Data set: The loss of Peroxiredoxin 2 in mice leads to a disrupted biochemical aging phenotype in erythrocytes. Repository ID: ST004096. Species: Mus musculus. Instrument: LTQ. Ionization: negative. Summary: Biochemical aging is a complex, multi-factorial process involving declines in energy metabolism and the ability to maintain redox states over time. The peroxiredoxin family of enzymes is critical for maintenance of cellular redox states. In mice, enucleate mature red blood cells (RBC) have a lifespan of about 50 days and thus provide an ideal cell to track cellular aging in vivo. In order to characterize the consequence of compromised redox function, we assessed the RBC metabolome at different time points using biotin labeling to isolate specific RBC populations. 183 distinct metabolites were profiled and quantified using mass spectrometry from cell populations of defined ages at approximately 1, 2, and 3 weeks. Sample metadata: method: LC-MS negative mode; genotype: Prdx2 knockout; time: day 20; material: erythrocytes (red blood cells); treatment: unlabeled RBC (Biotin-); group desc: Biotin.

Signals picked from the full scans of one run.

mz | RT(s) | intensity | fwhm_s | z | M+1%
225.1 | 228 | 2.0e3 | 3 | - | -
590.2 | 228 | 1.8e3 | 4 | - | -
344.5 | 228 | 1.2e3 | 2 | - | -
264.2 | 228 | 1.1e3 | 5 | - | -
402.8 | 228 | 9.9e2 | 6 | - | -
442.4 | 228 | 9.9e2 | 6 | - | -
327.3 | 228 | 9.8e2 | 4 | - | -
396.7 | 228 | 1.3e3 | 6 | - | -
540.1 | 228 | 1.1e3 | 3 | - | -
378.3 | 228 | 9.7e2 | 2 | - | -
301.1 | 229 | 2.7e3 | 2 | - | -
461.1 | 229 | 1.1e3 | 5 | - | -
266.0 | 229 | 1.1e3 | 4 | - | -
204.2 | 229 | 2.0e3 | 3 | - | -
390.3 | 229 | 1.4e3 | 1 | - | -
343.6 | 229 | 1.3e3 | 4 | - | -
281.2 | 230 | 1.2e4 | 2 | 1 | 25
328.5 | 230 | 1.8e3 | 11 | - | -
522.3 | 230 | 1.4e3 | 5 | - | -
258.6 | 230 | 1.4e3 | 5 | - | -
294.4 | 230 | 1.3e3 | 3 | - | -
280.5 | 230 | 1.1e3 | 13 | - | -
453.1 | 230 | 1.0e3 | 4 | - | -
561.9 | 230 | 1.2e3 | 4 | - | -
387.5 | 230 | 1.0e3 | 5 | - | -
601.3 | 231 | 1.2e3 | 3 | 1 | 57
549.3 | 231 | 1.2e3 | 2 | - | -
300.2 | 231 | 1.0e3 | 3 | - | -
372.7 | 231 | 2.2e3 | 26 | - | -
373.7 | 231 | 1.5e3 | 10 | - | -
302.3 | 231 | 1.3e3 | 7 | - | -
612.3 | 231 | 1.0e3 | 6 | - | -
441.5 | 231 | 9.9e2 | 4 | - | -
228.2 | 232 | 3.0e3 | 10 | - | -
500.2 | 232 | 3.0e3 | 5 | - | -
481.2 | 232 | 1.0e3 | 3 | - | -
192.2 | 232 | 1.3e3 | 4 | - | -
518.2 | 232 | 1.1e3 | 6 | - | -
567.9 | 232 | 1.1e3 | 5 | - | -
546.4 | 232 | 1.0e3 | 4 | - | -
367.4 | 232 | 9.8e2 | 3 | - | -
246.1 | 233 | 1.6e3 | 12 | - | -
622.2 | 233 | 1.1e3 | 2 | - | -
753.0 | 233 | 1.0e3 | 2 | - | -
418.5 | 233 | 3.0e3 | 5 | - | -
313.2 | 233 | 2.9e3 | 5 | - | -
287.1 | 233 | 1.7e3 | 5 | - | -
247.0 | 233 | 1.3e3 | 12 | - | -
341.3 | 233 | 1.5e3 | 2 | - | -
424.7 | 233 | 1.1e3 | 6 | - | -
384.3 | 233 | 1.1e3 | 5 | - | -
541.9 | 233 | 9.8e2 | 2 | - | -
374.5 | 233 | 9.7e2 | 5 | - | -
209.1 | 234 | 1.8e3 | 5 | - | -
400.9 | 234 | 1.7e3 | 13 | - | -
494.4 | 234 | 1.5e3 | 2 | - | -
226.4 | 234 | 1.3e3 | 4 | - | -
224.3 | 234 | 1.2e3 | 3 | - | -
439.9 | 234 | 1.1e3 | 8 | - | -
429.7 | 234 | 1.1e3 | 3 | - | -
537.9 | 234 | 1.1e3 | 2 | - | -
474.4 | 234 | 1.0e3 | 5 | - | -
615.7 | 234 | 9.9e2 | 2 | - | -
502.3 | 234 | 2.1e3 | 5 | 1 | 31
244.1 | 234 | 1.7e3 | 18 | - | -
267.1 | 234 | 1.4e3 | 7 | - | -
532.5 | 234 | 1.3e3 | 2 | - | -
309.0 | 234 | 1.2e3 | 12 | - | -
456.6 | 234 | 1.1e3 | 6 | - | -
482.4 | 235 | 1.2e3 | 7 | - | -
448.3 | 235 | 1.1e3 | 5 | - | -
462.8 | 235 | 1.1e3 | 5 | - | -
535.3 | 235 | 9.7e2 | 3 | - | -
348.2 | 235 | 9.6e2 | 2 | - | -
266.3 | 235 | 1.2e3 | 4 | - | -
484.7 | 236 | 1.3e3 | 6 | 1 | 31
239.1 | 236 | 1.8e3 | 9 | - | -
268.5 | 236 | 1.0e3 | 8 | - | -
522.8 | 236 | 9.7e2 | 2 | - | -
156.2 | 237 | 1.4e3 | 2 | - | -
366.6 | 237 | 1.4e3 | 8 | - | -
462.3 | 237 | 1.1e3 | 2 | - | -
478.4 | 237 | 1.4e3 | 5 | - | -
258.9 | 237 | 1.4e3 | 3 | - | -
434.9 | 237 | 1.0e3 | 4 | - | -
266.7 | 238 | 1.5e3 | 10 | - | -
417.0 | 238 | 1.4e3 | 7 | - | -
601.7 | 238 | 1.1e3 | 3 | - | -
540.5 | 238 | 1.0e3 | 4 | - | -
314.9 | 238 | 9.9e2 | 4 | - | -
476.3 | 238 | 9.8e2 | 3 | - | -
150.1 | 238 | 1.3e4 | 3 | - | -
202.3 | 238 | 2.5e3 | 4 | - | -
311.3 | 238 | 1.7e3 | 4 | - | -
222.1 | 238 | 1.6e3 | 2 | - | -
419.1 | 238 | 1.1e3 | 3 | - | -
507.2 | 238 | 1.0e3 | 1 | - | -
374.6 | 238 | 1.0e3 | 2 | - | -
560.9 | 238 | 9.9e2 | 3 | - | -
274.9 | 238 | 1.6e3 | 10 | - | -
501.8 | 238 | 1.4e3 | 6 | - | -
378.6 | 238 | 1.2e3 | 4 | - | -
325.2 | 238 | 1.2e3 | 9 | - | -
392.6 | 238 | 1.2e3 | 9 | - | -
242.2 | 239 | 1.2e4 | 2 | - | -
243.0 | 239 | 4.1e3 | 18 | - | -
480.3 | 239 | 1.9e3 | 3 | - | -
272.5 | 239 | 1.4e3 | 3 | - | -
303.6 | 239 | 1.3e3 | 1 | - | -
348.3 | 239 | 1.2e3 | 3 | - | -
524.4 | 239 | 1.1e3 | 13 | - | -
434.1 | 239 | 1.0e3 | 12 | - | -
508.6 | 239 | 1.0e3 | 10 | - | -
228.3 | 239 | 3.9e3 | 6 | - | -
298.3 | 239 | 2.8e3 | 2 | - | -
326.5 | 239 | 2.1e3 | 2 | - | -
346.9 | 239 | 1.1e3 | 4 | - | -
308.3 | 239 | 1.0e3 | 4 | - | -
418.3 | 240 | 3.5e3 | 5 | - | -
396.4 | 240 | 1.7e3 | 8 | - | -
341.1 | 240 | 1.6e3 | 4 | - | -
266.2 | 240 | 1.2e3 | 4 | - | -
428.3 | 240 | 1.2e3 | 5 | - | -
312.8 | 240 | 2.9e3 | 5 | - | -
345.0 | 240 | 1.9e3 | 5 | - | -
535.0 | 240 | 1.7e3 | 4 | - | -
424.8 | 240 | 1.5e3 | 3 | - | -
268.2 | 240 | 9.8e2 | 4 | - | -
477.1 | 241 | 1.4e3 | 7 | - | -
436.8 | 241 | 1.2e3 | 4 | - | -
327.4 | 241 | 1.1e3 | 4 | - | -
363.5 | 241 | 1.0e3 | 4 | - | -
440.5 | 241 | 2.6e3 | 18 | - | -
258.8 | 241 | 2.1e3 | 4 | - | -
387.0 | 241 | 1.3e3 | 3 | - | -
226.5 | 241 | 1.2e3 | 6 | - | -
327.0 | 241 | 1.2e3 | 5 | - | -
500.7 | 241 | 1.1e3 | 4 | - | -
280.4 | 241 | 1.1e3 | 7 | - | -
259.2 | 242 | 3.1e3 | 3 | 1 | 22
366.1 | 242 | 1.3e3 | 5 | - | -
498.2 | 242 | 1.2e3 | 12 | - | -
344.2 | 242 | 1.2e3 | 3 | - | -
393.6 | 242 | 1.1e3 | 5 | - | -
455.9 | 242 | 1.1e3 | 4 | - | -
470.4 | 242 | 1.0e3 | 8 | - | -
414.3 | 242 | 1.0e3 | 5 | - | -
282.3 | 242 | 2.7e3 | 4 | - | -
350.3 | 242 | 2.1e3 | 2 | - | -
272.9 | 242 | 1.9e3 | 4 | - | -
524.3 | 242 | 1.7e3 | 2 | - | -
484.4 | 242 | 1.3e3 | 6 | - | -
518.1 | 243 | 2.0e3 | 3 | - | -
372.6 | 243 | 1.3e3 | 3 | - | -
416.5 | 243 | 1.2e3 | 5 | - | -
520.4 | 243 | 9.8e2 | 4 | - | -
215.2 | 243 | 3.5e3 | 3 | - | -
335.2 | 243 | 2.7e3 | 2 | - | -
176.1 | 243 | 1.8e3 | 5 | - | -
249.2 | 243 | 1.6e3 | 3 | - | -
264.5 | 243 | 1.5e3 | 8 | - | -
426.7 | 243 | 1.3e3 | 3 | - | -
653.5 | 243 | 1.3e3 | 3 | - | -
429.8 | 243 | 1.2e3 | 2 | - | -
496.0 | 243 | 1.2e3 | 5 | - | -
511.4 | 243 | 1.2e3 | 2 | - | -
297.3 | 243 | 2.6e3 | 5 | - | -
120.3 | 243 | 2.6e3 | 12 | - | -
351.2 | 243 | 1.6e3 | 3 | - | -
647.2 | 243 | 1.4e3 | 1 | - | -
362.6 | 243 | 1.4e3 | 4 | - | -
478.8 | 243 | 1.2e3 | 6 | - | -
412.6 | 243 | 1.2e3 | 6 | - | -
441.5 | 243 | 1.1e3 | 3 | - | -
307.3 | 243 | 1.1e3 | 3 | - | -
368.0 | 243 | 1.0e3 | 9 | - | -
601.4 | 243 | 1.0e3 | 5 | - | -
370.0 | 243 | 1.0e3 | 4 | - | -
295.6 | 243 | 9.8e2 | 4 | - | -
314.8 | 244 | 1.4e4 | 2 | - | -
219.9 | 244 | 1.3e4 | 3 | 1 | 24
253.2 | 244 | 5.1e3 | 4 | - | -
476.5 | 244 | 2.5e3 | 2 | - | -
293.4 | 244 | 2.4e3 | 8 | - | -
216.3 | 244 | 2.4e3 | 2 | - | -
405.2 | 244 | 2.2e3 | 2 | - | -
267.0 | 244 | 1.8e3 | 7 | - | -
217.2 | 244 | 1.7e3 | 5 | - | -
397.8 | 244 | 1.5e3 | 3 | - | -
591.9 | 244 | 1.5e3 | 4 | - | -
321.4 | 244 | 1.4e3 | 8 | - | -
489.8 | 244 | 1.4e3 | 3 | - | -
379.2 | 244 | 1.3e3 | 2 | - | -
303.0 | 244 | 1.3e3 | 3 | - | -
472.8 | 244 | 1.3e3 | 5 | - | -
432.8 | 244 | 1.2e3 | 3 | - | -
251.5 | 244 | 1.2e3 | 4 | - | -
389.4 | 244 | 1.1e3 | 3 | - | -
468.4 | 244 | 1.1e3 | 5 | - | -
795.2 | 244 | 1.0e3 | 4 | - | -
